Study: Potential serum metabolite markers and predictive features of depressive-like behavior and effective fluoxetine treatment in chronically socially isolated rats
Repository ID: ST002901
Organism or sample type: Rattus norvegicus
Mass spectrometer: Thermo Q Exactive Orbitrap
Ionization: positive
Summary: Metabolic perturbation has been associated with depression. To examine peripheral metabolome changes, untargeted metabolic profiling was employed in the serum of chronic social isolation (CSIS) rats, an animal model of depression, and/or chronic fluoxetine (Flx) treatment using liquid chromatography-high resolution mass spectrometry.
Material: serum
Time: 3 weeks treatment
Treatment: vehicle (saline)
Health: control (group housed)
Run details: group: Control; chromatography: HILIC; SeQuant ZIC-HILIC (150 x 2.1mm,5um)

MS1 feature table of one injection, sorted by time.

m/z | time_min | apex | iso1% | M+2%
109.071 | 13.92 | 2.8e4 | - | -
149.071 | 13.92 | 2.6e4 | - | -
180.102 | 13.92 | 2.4e4 | - | -
296.065 | 13.97 | 1.7e6 | 7 | 5
794.295 | 13.97 | 1.5e6 | 24 | -
124.999 | 13.97 | 1.1e6 | - | -
221.018 | 13.97 | 9.1e5 | - | -
221.110 | 13.97 | 8.8e5 | - | -
259.107 | 13.97 | 8.7e5 | - | -
84.057 | 13.97 | 7.7e5 | - | -
64.526 | 13.97 | 7.5e5 | - | -
86.096 | 13.97 | 5.0e5 | - | -
526.196 | 13.97 | 5.0e5 | - | -
553.167 | 13.97 | 4.4e5 | - | -
665.744 | 13.97 | 4.2e5 | - | -
605.181 | 13.97 | 4.1e5 | 21 | -
166.026 | 13.97 | 3.9e5 | - | -
140.010 | 13.97 | 3.8e5 | - | -
146.081 | 13.97 | 3.8e5 | - | -
537.695 | 13.97 | 3.5e5 | - | -
326.084 | 13.97 | 3.4e5 | - | -
348.078 | 13.97 | 3.2e5 | - | -
67.042 | 13.97 | 3.0e5 | - | -
269.093 | 13.97 | 2.6e5 | 33 | -
224.011 | 13.97 | 2.4e5 | - | -
98.984 | 13.97 | 2.3e5 | - | -
70.065 | 13.97 | 2.2e5 | - | -
317.158 | 13.97 | 1.7e5 | - | -
284.106 | 13.97 | 1.6e5 | - | -
98.982 | 13.97 | 1.6e5 | - | -
443.587 | 13.97 | 1.5e5 | - | -
397.645 | 13.97 | 1.5e5 | - | -
358.034 | 13.97 | 1.4e5 | - | -
124.089 | 13.97 | 1.4e5 | - | -
571.186 | 13.97 | 1.4e5 | - | -
71.072 | 13.97 | 1.2e5 | - | -
60.081 | 13.97 | 8.6e4 | - | -
64.777 | 13.97 | 8.1e4 | - | -
522.354 | 13.97 | 7.8e4 | - | -
70.022 | 13.97 | 7.6e4 | - | -
